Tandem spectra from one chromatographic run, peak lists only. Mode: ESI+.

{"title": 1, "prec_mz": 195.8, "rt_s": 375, "productMz": [163.7,181.6,180.9,178.5,162.8,98.6,177.0,80.9,137.9,150.7], "int": [999,561,211,141,131,44,42,42,41,31]}

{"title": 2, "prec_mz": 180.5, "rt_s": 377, "productMz": [162.8,148.8,122.3,88.8,152.4,166.1,124.9,169.6,161.6,68.7], "int": [999,438,235,160,139,139,86,81,71,51]}

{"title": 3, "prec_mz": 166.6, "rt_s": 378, "productMz": [152.5,134.6,119.9,151.6,104.9,93.1,148.0,149.8,140.6,120.9], "int": [999,774,166,108,102,96,74,52,38,37]}

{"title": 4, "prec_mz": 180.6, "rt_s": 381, "productMz": [162.7,148.6,165.3,166.6,104.9,86.9,139.0,122.9,152.9,160.3], "int": [999,552,376,263,178,158,150,146,145,142]}

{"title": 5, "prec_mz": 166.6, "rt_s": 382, "productMz": [152.5,148.7,134.6,106.7,121.0,123.1,119.9,166.5,149.5,104.7], "int": [999,949,624,274,211,179,175,154,135,53]}

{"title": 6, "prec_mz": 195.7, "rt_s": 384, "productMz": [163.9,177.5,181.0,163.2,178.9,72.8,181.7,132.6,166.8,162.1], "int": [999,634,583,548,501,247,180,172,165,121]}

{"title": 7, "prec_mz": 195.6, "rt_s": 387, "productMz": [181.5,163.8,162.8,180.3,180.9,166.7,178.7,177.8,195.7,107.0], "int": [999,721,664,530,206,195,162,111,97,82]}

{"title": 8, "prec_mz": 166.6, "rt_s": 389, "productMz": [152.5,134.7,166.8,105.0,148.8,130.8,136.9,151.7,120.0,106.7], "int": [999,503,311,226,220,190,171,158,140,138]}

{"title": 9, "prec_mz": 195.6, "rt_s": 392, "productMz": [163.7,181.6,151.0,180.6,177.7,159.7,179.9,166.8,162.7,122.7], "int": [999,523,379,338,222,214,209,199,190,155]}

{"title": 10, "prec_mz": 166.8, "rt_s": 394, "productMz": [152.6,148.8,134.7,150.0,131.6,120.0,145.3,59.7,166.4,124.5], "int": [999,356,303,78,77,68,48,31,27,25]}

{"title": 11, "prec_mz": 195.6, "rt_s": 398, "productMz": [163.6,180.4,181.4,177.3,193.5,166.6,134.9,136.7,164.7,150.5], "int": [999,871,763,191,92,88,77,72,55,53]}

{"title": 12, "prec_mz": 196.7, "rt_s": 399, "productMz": [181.5,163.7,182.7,178.7,151.0,164.7,180.7,146.3,121.6,179.4], "int": [999,876,225,152,116,110,73,45,44,40]}

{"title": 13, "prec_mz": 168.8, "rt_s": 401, "productMz": [150.8,154.6,136.6,78.8,106.9,153.6,94.9,132.9,152.4,150.1], "int": [999,506,200,76,67,64,60,51,39,36]}

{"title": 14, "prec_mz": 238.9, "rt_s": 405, "productMz": [162.9,220.8,136.3,188.4,224.6,150.6,149.1,158.6,88.5,104.4], "int": [999,401,131,120,107,89,85,67,60,57]}

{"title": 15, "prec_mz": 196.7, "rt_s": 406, "productMz": [163.7,181.5,164.7,178.9,178.2,180.6,196.7,168.6,135.7], "int": [999,660,142,70,44,35,34,21,21]}

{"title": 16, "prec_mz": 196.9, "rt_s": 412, "productMz": [178.9,164.8,163.8,181.4,160.8,163.1,182.6,124.9,137.0,152.8], "int": [999,896,854,754,551,544,537,328,233,190]}

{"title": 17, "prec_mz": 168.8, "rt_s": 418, "productMz": [150.8,133.0,154.8,136.9,168.7,146.6,106.3,136.1,121.8,154.2], "int": [999,166,155,145,131,78,67,55,44,43]}

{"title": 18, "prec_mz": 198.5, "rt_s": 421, "productMz": [165.5,179.8,162.9,183.5,80.8,152.9,180.9,198.9,130.7,82.5], "int": [999,345,343,283,275,194,158,158,146,139]}

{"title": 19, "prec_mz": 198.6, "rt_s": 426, "productMz": [180.8,166.6,184.7,198.8,162.6,132.4,134.0,183.4,179.7,124.9], "int": [999,638,569,461,352,322,276,197,169,119]}

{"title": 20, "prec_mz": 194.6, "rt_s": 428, "productMz": [161.9,179.6,176.8,144.8,162.7,135.1,180.6,132.8,151.8,130.7], "int": [999,611,456,327,263,226,214,203,106,100]}

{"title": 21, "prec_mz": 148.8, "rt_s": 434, "productMz": [116.6,134.5,130.7,86.9,73.0,104.8,132.6,137.8,138.7,148.5], "int": [999,526,108,101,88,65,60,50,45,40]}

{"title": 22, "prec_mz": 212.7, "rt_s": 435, "productMz": [149.8,176.8,212.9,181.0,194.9,121.0,121.9,136.9,167.1,202.5], "int": [999,524,394,387,331,196,162,155,133,90]}

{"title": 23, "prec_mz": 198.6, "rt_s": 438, "productMz": [180.9,123.0,162.9,134.8,143.9,166.0,180.1,184.2,156.1,166.7], "int": [999,295,239,231,194,189,152,146,127,114]}

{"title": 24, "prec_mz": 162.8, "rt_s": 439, "productMz": [148.4,144.1,106.6,104.8,92.0,89.0,100.6,131.0,119.9,101.7], "int": [999,779,615,559,293,267,225,224,177,134]}

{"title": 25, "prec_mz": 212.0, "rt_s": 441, "productMz": [195.0,148.9,150.1,104.9,193.3,123.8,154.9,179.8,84.9,122.8], "int": [999,859,178,145,124,112,93,75,74,64]}

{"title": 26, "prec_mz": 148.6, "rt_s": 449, "productMz": [116.7,134.6,138.5,102.6,105.0,148.4,130.8,92.7,120.8], "int": [999,238,143,134,113,98,92,51,47]}

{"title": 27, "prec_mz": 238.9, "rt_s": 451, "productMz": [162.9,211.0,123.1,220.9,114.8,197.2,212.7,141.2,229.4,71.8], "int": [999,180,137,64,63,55,48,44,40,38]}

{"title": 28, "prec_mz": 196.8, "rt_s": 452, "productMz": [163.6,181.5,178.8,177.9,180.6,162.0,79.2,192.2,136.9,182.3], "int": [999,535,243,110,79,41,35,32,26,25]}

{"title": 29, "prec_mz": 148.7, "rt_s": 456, "productMz": [116.7,134.6,130.9,148.5,138.6,129.8,133.8,120.8,86.6], "int": [999,774,273,163,90,84,76,72,54]}

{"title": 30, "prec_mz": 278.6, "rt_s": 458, "productMz": [204.8,233.4,270.5,187.6,250.6,149.4,249.6,260.7,224.5,204.1], "int": [999,623,381,375,322,125,123,117,98,75]}

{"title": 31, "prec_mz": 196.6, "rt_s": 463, "productMz": [163.7,181.5,182.7,178.9,179.5,180.6,178.1,164.9,133.6,141.0], "int": [999,472,122,92,79,65,50,44,43,24]}

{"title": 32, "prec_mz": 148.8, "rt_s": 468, "productMz": [116.6,134.5,131.2,133.8,105.1,148.7,111.2,138.7,131.8,120.9], "int": [999,481,127,105,77,73,34,30,30,26]}

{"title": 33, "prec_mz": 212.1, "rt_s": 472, "productMz": [194.4,192.9,150.3,148.8,164.6,184.7,101.4,149.7,176.9,199.5], "int": [999,310,263,253,232,208,162,142,134,132]}

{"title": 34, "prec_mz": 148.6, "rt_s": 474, "productMz": [116.7,134.5,130.6,116.1,138.6,84.7,132.5,105.0,120.8], "int": [999,863,305,227,202,123,121,81,22]}

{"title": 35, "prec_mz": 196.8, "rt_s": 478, "productMz": [163.7,181.0,181.7,165.0,182.4,178.6,150.9,160.5,196.7,162.5], "int": [999,284,271,139,127,117,51,51,49,28]}

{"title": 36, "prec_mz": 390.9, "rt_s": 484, "productMz": [149.0,166.7,278.9,278.1,260.7,149.6,353.6,112.9,258.1], "int": [999,343,219,212,132,65,59,41,26]}

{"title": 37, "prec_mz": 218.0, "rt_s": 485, "productMz": [200.7,172.8,199.8,203.9,182.9,198.8,113.0,130.0,147.2,100.8], "int": [999,439,378,191,163,160,156,141,132,110]}

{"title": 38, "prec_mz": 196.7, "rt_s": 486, "productMz": [163.7,181.6,180.9,178.9,160.9,83.7,149.9,140.2], "int": [999,239,128,109,48,29,26,21]}

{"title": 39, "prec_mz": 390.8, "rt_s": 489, "productMz": [149.1,278.7,166.8,260.6,260.0,264.0,298.5,112.7,351.6,162.8], "int": [999,628,500,410,211,200,144,115,102,46]}

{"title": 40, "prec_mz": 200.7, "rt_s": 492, "productMz": [182.7,164.4,168.5,185.5,172.8,110.7,128.7,159.0,187.5,85.8], "int": [999,618,487,354,320,228,192,185,167,132]}

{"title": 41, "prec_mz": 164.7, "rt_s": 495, "productMz": [132.8,149.7,150.7,131.8,120.8,146.6,147.2,134.8,105.9,136.8], "int": [999,857,471,237,172,160,147,102,100,99]}

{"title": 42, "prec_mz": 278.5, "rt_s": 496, "productMz": [204.6,249.0,264.0,235.8,164.6,199.3,166.5,256.5,216.7,234.3], "int": [999,189,145,131,103,88,84,79,56,45]}

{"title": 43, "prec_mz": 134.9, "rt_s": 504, "productMz": [120.8,116.7,72.8,88.3,44.5,93.0,88.9,118.5], "int": [999,946,936,867,549,307,128,82]}

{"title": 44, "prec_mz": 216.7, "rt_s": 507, "productMz": [198.8,197.9,188.8,186.4,200.0,82.5,180.8,175.0,161.1,201.7], "int": [999,688,476,470,166,166,161,115,101,72]}

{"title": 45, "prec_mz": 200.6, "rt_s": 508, "productMz": [182.5,145.1,134.8,154.0,167.9,116.9,84.8,99.8,126.2,165.4], "int": [999,517,510,424,401,379,377,360,349,169]}

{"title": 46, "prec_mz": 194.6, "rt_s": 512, "productMz": [161.8,179.0,180.2,176.7,175.7,166.7,132.7,184.7,86.5,177.7], "int": [999,905,793,622,547,523,435,279,223,206]}

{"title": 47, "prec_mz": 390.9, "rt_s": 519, "productMz": [149.0,278.7,166.8,260.5,376.5,372.9,374.0,112.6], "int": [999,484,155,72,58,44,39,24]}

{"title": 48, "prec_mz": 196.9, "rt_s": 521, "productMz": [178.7,181.5,163.7,182.4,164.7,196.7,176.8,56.6,107.1,186.7], "int": [999,857,732,566,395,250,146,104,102,98]}

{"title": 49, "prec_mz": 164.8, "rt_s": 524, "productMz": [150.6,164.6,102.4,133.6,149.6,132.7,117.9,126.8,131.5,92.4], "int": [999,268,209,176,147,97,53,42,38,22]}

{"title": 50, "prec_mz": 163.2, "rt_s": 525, "productMz": [148.5,106.7,149.6,133.8,102.6,119.6,116.8,54.6,130.9,105.0], "int": [999,846,690,227,222,163,156,153,151,140]}

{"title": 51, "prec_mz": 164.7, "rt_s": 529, "productMz": [150.5,149.4,132.8,146.9,105.2,135.9,88.8,147.6,151.7,105.9], "int": [999,587,539,355,313,276,272,271,189,127]}

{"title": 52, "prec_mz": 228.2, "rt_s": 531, "productMz": [210.8,209.9,216.4,200.8,134.9,182.8,120.6,209.0,115.0,190.6], "int": [999,297,264,172,139,118,80,66,51,46]}

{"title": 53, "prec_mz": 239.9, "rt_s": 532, "productMz": [222.8,162.7,221.0,100.7,163.8,198.1,192.7,237.9,181.7,180.8], "int": [999,780,652,275,258,243,205,97,96,85]}

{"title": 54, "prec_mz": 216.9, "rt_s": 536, "productMz": [198.7,204.0,187.8,159.8,216.5,146.9,140.8,110.8,128.6,202.6], "int": [999,293,235,208,196,167,160,157,146,143]}

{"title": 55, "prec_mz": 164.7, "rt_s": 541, "productMz": [132.6,150.6,149.7,133.6,131.9,146.9,105.7,164.6,122.8,119.5], "int": [999,946,799,707,647,475,214,159,142,136]}

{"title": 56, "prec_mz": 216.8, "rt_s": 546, "productMz": [198.8,68.9,202.7,197.6,173.1,151.1,215.1,115.1,104.6,146.9], "int": [999,516,434,348,289,273,230,170,154,154]}

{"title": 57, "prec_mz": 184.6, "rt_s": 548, "productMz": [166.9,165.9,57.8,124.8,151.9,169.4,170.3,148.7,152.9,147.8], "int": [999,442,224,208,208,200,155,133,132,131]}

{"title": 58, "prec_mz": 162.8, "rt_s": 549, "productMz": [106.8,148.6,145.1,104.8,117.2,130.9,88.9,123.9,134.0], "int": [999,665,573,515,318,281,218,98,87]}

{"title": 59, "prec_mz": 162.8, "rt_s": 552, "productMz": [104.9,144.8,130.6,106.8,148.3,143.9,104.1,162.8,115.6,100.7], "int": [999,893,880,716,715,569,349,313,290,285]}

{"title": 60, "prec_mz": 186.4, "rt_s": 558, "productMz": [168.7,150.9,172.7,154.8,171.7,150.2,186.8,158.8], "int": [999,273,200,139,139,120,102,48]}

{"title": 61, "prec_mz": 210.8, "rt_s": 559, "productMz": [149.0,193.0,165.1,149.9,183.1,174.9,140.5,154.7,189.5,184.8], "int": [999,883,156,120,77,70,53,35,30,21]}

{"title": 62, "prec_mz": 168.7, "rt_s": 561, "productMz": [150.9,154.6,106.8,168.3,132.8,131.9,149.7,136.5,109.2,123.0], "int": [999,402,248,145,137,130,113,93,61,60]}

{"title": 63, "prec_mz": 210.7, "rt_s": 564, "productMz": [149.0,95.0,177.8,192.8,193.7,174.7,182.9,164.1,195.3,203.8], "int": [999,322,237,206,188,122,99,68,67,60]}

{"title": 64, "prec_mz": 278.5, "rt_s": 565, "productMz": [204.8,149.0,231.2,236.7,261.1,264.0,238.6,253.6,238.0,258.2], "int": [999,421,211,184,147,139,132,125,112,106]}

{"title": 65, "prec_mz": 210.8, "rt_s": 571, "productMz": [149.0,192.8,196.8,105.8,150.8,163.8,177.7,178.8,196.0,195.4], "int": [999,361,171,70,67,63,59,54,42,42]}

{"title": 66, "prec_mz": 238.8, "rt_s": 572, "productMz": [162.9,192.4,224.7,162.2,157.4,188.4,220.9,238.9,121.6,80.8], "int": [999,158,77,73,64,58,57,41,38,33]}

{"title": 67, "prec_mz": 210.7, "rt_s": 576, "productMz": [148.9,192.8,177.5,183.0,175.1,168.6,193.7,149.5,195.6,196.7], "int": [999,410,286,155,137,123,105,78,72,58]}

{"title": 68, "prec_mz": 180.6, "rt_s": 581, "productMz": [162.8,148.7,165.9,138.4,102.7,154.4,122.7,107.1,104.9,134.9], "int": [999,258,165,158,113,106,87,49,46,44]}

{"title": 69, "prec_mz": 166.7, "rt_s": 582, "productMz": [152.6,148.8,134.5,119.9,104.8,106.9,151.2,109.3,120.9,130.4], "int": [999,451,445,93,74,58,50,42,39,37]}

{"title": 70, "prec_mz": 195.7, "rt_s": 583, "productMz": [163.6,180.5,181.4,176.9,138.9,178.8,89.0,162.5,133.1,106.9], "int": [999,620,581,505,443,405,243,179,118,101]}

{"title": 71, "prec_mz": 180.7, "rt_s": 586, "productMz": [162.8,123.1,152.7,138.8,166.4,147.8,120.8,161.8,148.7,144.3], "int": [999,616,488,372,369,334,199,178,110,100]}

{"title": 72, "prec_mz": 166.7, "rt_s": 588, "productMz": [152.5,134.7,148.8,166.6,120.3,133.7,150.0,105.1,140.7,145.2], "int": [999,413,324,230,202,115,99,96,83,78]}

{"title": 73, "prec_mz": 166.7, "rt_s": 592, "productMz": [152.6,134.7,148.6,151.3,131.3,108.9,106.9,102.8,82.8,120.2], "int": [999,583,280,80,68,61,46,30,26,25]}

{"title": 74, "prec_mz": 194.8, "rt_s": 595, "productMz": [176.6,161.6,180.7,162.7,88.4,166.2,132.6,104.9,148.1,94.7], "int": [999,711,570,451,416,269,227,214,213,210]}

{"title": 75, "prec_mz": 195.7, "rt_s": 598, "productMz": [163.7,181.5,180.4,176.7,177.9,195.7,178.7,70.7,162.9,166.9], "int": [999,678,570,225,186,166,141,96,82,78]}

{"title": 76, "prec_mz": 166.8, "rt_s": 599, "productMz": [152.5,134.7,147.9,166.6,148.9,130.5,96.9,121.1,120.0,73.9], "int": [999,373,239,204,197,114,107,100,68,63]}

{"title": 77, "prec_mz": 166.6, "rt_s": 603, "productMz": [152.5,148.8,134.8,166.6,120.0,104.7,151.4,133.7,124.7,147.8], "int": [999,379,379,231,228,122,83,74,55,52]}

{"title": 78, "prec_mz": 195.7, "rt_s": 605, "productMz": [163.2,180.4,179.1,163.8,176.8,153.0,181.6,84.1,166.7,135.3], "int": [999,250,246,230,222,182,138,124,117,107]}

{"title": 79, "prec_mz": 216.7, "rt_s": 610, "productMz": [198.8,183.6,159.5,142.9,201.3,144.7,111.1,158.8,146.7,102.5], "int": [999,214,204,170,137,98,71,71,64,57]}

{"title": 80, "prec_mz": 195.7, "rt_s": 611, "productMz": [163.8,181.4,180.5,162.9,160.5,178.4,73.3,88.8,167.0,126.6], "int": [999,462,253,188,129,85,78,76,66,49]}

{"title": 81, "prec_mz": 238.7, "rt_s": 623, "productMz": [162.9,220.7,202.9,176.6,224.5,115.5,119.0,210.4,166.8,178.7], "int": [999,820,605,518,398,181,157,80,59,38]}

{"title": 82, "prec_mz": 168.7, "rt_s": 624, "productMz": [150.8,154.5,136.7,133.1,168.7,110.6,92.9,108.7,126.7,78.6], "int": [999,791,439,265,250,182,153,118,59,51]}

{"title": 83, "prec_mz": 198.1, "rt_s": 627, "productMz": [179.7,126.7,183.5,66.8,169.0,180.9,149.8,137.0,122.8,150.9], "int": [999,399,330,207,186,177,174,127,117,92]}

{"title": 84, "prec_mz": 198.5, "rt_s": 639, "productMz": [138.6,166.7,162.3,163.2,179.3,168.9,165.8,150.6,141.4,180.9], "int": [999,746,642,577,576,566,403,334,268,247]}

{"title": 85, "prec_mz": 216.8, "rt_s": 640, "productMz": [198.8,152.7,199.7,198.0,110.9,156.6,180.6,184.9,171.1,126.9], "int": [999,181,160,158,75,49,41,39,36,27]}

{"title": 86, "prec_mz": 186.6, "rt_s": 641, "productMz": [168.8,150.9,159.1,167.9,106.8,172.6,100.0,171.8,140.7,151.9], "int": [999,249,158,127,83,74,71,71,58,55]}

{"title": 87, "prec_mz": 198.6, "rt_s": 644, "productMz": [138.5,166.5,180.9,162.6,198.8,183.7,106.9,170.9,179.1,81.0], "int": [999,865,650,592,486,288,253,246,243,231]}

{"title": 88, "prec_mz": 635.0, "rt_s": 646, "productMz": [617.4,427.0,314.0,409.1,606.6,590.5,419.0,591.2,599.2,487.8], "int": [999,479,389,185,155,151,101,81,80,34]}

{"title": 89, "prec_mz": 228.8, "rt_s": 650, "productMz": [210.9,141.7,191.9,149.0,138.6,216.5], "int": [999,360,280,195,170,47]}

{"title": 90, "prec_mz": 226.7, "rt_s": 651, "productMz": [208.8,180.7,209.8,190.4,194.0,150.5,141.0,166.8,162.7,83.0], "int": [999,199,167,155,153,142,120,104,97,88]}

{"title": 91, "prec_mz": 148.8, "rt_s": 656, "productMz": [134.6,116.7,101.9,73.0,148.6,114.9,115.7,138.8,131.6,130.9], "int": [999,817,114,85,85,68,65,60,44,33]}

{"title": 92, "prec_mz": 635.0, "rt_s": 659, "productMz": [617.1,314.0,426.7,217.0,481.7,514.8,526.2,380.7,599.1], "int": [999,519,237,146,111,102,83,39,33]}

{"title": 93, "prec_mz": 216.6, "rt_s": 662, "productMz": [198.8,201.4,197.3,128.1,172.8,106.5,109.6,88.8,184.8,183.7], "int": [999,345,274,142,114,110,104,92,91,90]}

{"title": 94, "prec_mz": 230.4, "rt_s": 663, "productMz": [212.9,203.0,211.6,230.5,216.7,116.5,126.0,210.6], "int": [999,162,161,158,131,60,58,50]}

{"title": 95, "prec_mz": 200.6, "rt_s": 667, "productMz": [182.0,172.8,168.9,182.6,162.6,85.9,171.0,167.5,142.7,158.5], "int": [999,428,334,277,216,180,160,148,116,108]}

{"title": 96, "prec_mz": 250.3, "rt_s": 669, "productMz": [232.4,148.9,193.0,208.0,100.8,151.7,231.1,209.2,126.9,222.9], "int": [999,695,668,651,633,623,519,440,357,190]}

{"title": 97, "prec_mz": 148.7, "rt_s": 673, "productMz": [116.7,134.5,148.7,84.9,138.8,133.0,86.7,102.7,109.7], "int": [999,831,164,123,54,40,36,24,21]}

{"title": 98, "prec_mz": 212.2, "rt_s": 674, "productMz": [195.0,150.0,180.8,140.3,194.0,146.9,177.0,172.1,154.0,164.4], "int": [999,397,395,373,368,336,227,220,157,148]}

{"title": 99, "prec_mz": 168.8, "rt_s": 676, "productMz": [150.8,154.6,136.8,132.8,168.7,106.9,56.6,122.0,106.0,149.3], "int": [999,844,667,360,220,128,106,101,57,51]}

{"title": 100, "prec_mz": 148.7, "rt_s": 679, "productMz": [116.6,134.5,131.5,116.0,130.8,115.0,120.6,148.7,102.7,129.8], "int": [999,420,133,108,97,57,49,44,44,32]}

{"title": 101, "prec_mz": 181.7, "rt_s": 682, "productMz": [123.0,164.1,149.7,166.0,134.5,104.9,163.0,165.0,136.0,96.8], "int": [999,675,472,361,343,311,305,290,262,257]}

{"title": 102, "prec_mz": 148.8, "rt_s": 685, "productMz": [116.6,134.5,130.7,105.0,133.3,120.8,147.1,115.3,84.5,72.8], "int": [999,600,179,61,58,46,44,29,27,25]}

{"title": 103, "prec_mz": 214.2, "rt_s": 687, "productMz": [157.6,135.0,204.5,98.4,194.9,199.7,158.8,127.0,196.8,181.2], "int": [999,280,244,226,179,152,147,87,55,49]}

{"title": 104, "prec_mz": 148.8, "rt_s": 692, "productMz": [116.7,134.7,130.9,101.8,130.1,148.6,121.2,87.1,109.7,102.8], "int": [999,860,182,167,150,128,88,73,53,48]}

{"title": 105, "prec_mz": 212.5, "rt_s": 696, "productMz": [194.8,180.8,124.8,149.7,167.1,84.0,158.4,193.7,82.8], "int": [999,769,525,390,362,258,252,190,149]}

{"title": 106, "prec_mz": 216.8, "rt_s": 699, "productMz": [198.8,166.9,110.8,116.0,141.9,199.9,181.0,178.6,128.8,159.8], "int": [999,148,123,110,93,71,71,70,61,50]}

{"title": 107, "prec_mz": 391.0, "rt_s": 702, "productMz": [149.0,278.7,166.8,277.8,373.1,260.4,335.2,217.9,279.9], "int": [999,800,392,111,101,80,70,37,28]}

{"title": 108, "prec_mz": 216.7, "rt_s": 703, "productMz": [198.7,130.8,146.9,154.8,198.0,127.9,190.6,162.5,184.7,216.4], "int": [999,308,215,203,194,181,178,159,158,157]}

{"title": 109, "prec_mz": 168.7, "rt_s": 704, "productMz": [150.9,154.7,136.8,109.1,132.6,150.1,124.5,152.5,107.1,127.1], "int": [999,436,354,346,140,125,111,88,72,60]}

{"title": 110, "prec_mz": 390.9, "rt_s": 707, "productMz": [149.1,278.7,166.8,372.9,260.5,326.2,295.0,380.8,259.1,112.1], "int": [999,866,514,198,141,130,120,59,53,47]}

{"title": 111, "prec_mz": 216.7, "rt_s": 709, "productMz": [198.8,82.8,197.8,216.3,188.7,143.2,201.8,194.1,199.9,159.8], "int": [999,217,192,183,138,131,124,101,87,83]}

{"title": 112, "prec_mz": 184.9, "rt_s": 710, "productMz": [167.1,156.6,152.8,154.7,166.0,149.2,95.9], "int": [999,225,178,161,83,81,73]}

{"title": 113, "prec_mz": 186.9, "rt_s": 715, "productMz": [154.8,168.9,150.7,109.2,174.7,153.9,172.9,122.8,186.7,159.0], "int": [999,817,659,347,268,144,110,97,80,79]}

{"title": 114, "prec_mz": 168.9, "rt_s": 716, "productMz": [150.8,154.6,132.9,168.5,150.1,136.6,108.8,107.0,123.0,125.1], "int": [999,533,286,217,170,151,93,89,74,58]}

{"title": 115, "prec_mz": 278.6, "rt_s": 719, "productMz": [149.0,204.0,204.8,247.0,144.8,249.6,217.5,278.5,233.3,202.7], "int": [999,810,491,350,244,201,179,105,55,49]}

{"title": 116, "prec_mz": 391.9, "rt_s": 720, "productMz": [149.0,166.8,278.7,376.1,280.0,260.7,363.4,261.6,125.9,150.0], "int": [999,610,407,120,90,88,74,67,65,53]}

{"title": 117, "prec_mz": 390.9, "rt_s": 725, "productMz": [149.0,278.6,166.8,371.6,375.7,260.3,110.9,174.6,233.6,259.4], "int": [999,458,303,96,56,43,38,29,29,25]}

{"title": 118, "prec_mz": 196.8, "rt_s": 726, "productMz": [163.6,181.5,178.7,182.1,179.9,176.6,168.8,164.8,148.7,118.9], "int": [999,614,464,459,321,313,230,196,155,107]}

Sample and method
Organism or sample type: Pseudomonas aeruginosa
Instrument: LCQ Advantage
Treatment: untreated
Strain: PA14
Data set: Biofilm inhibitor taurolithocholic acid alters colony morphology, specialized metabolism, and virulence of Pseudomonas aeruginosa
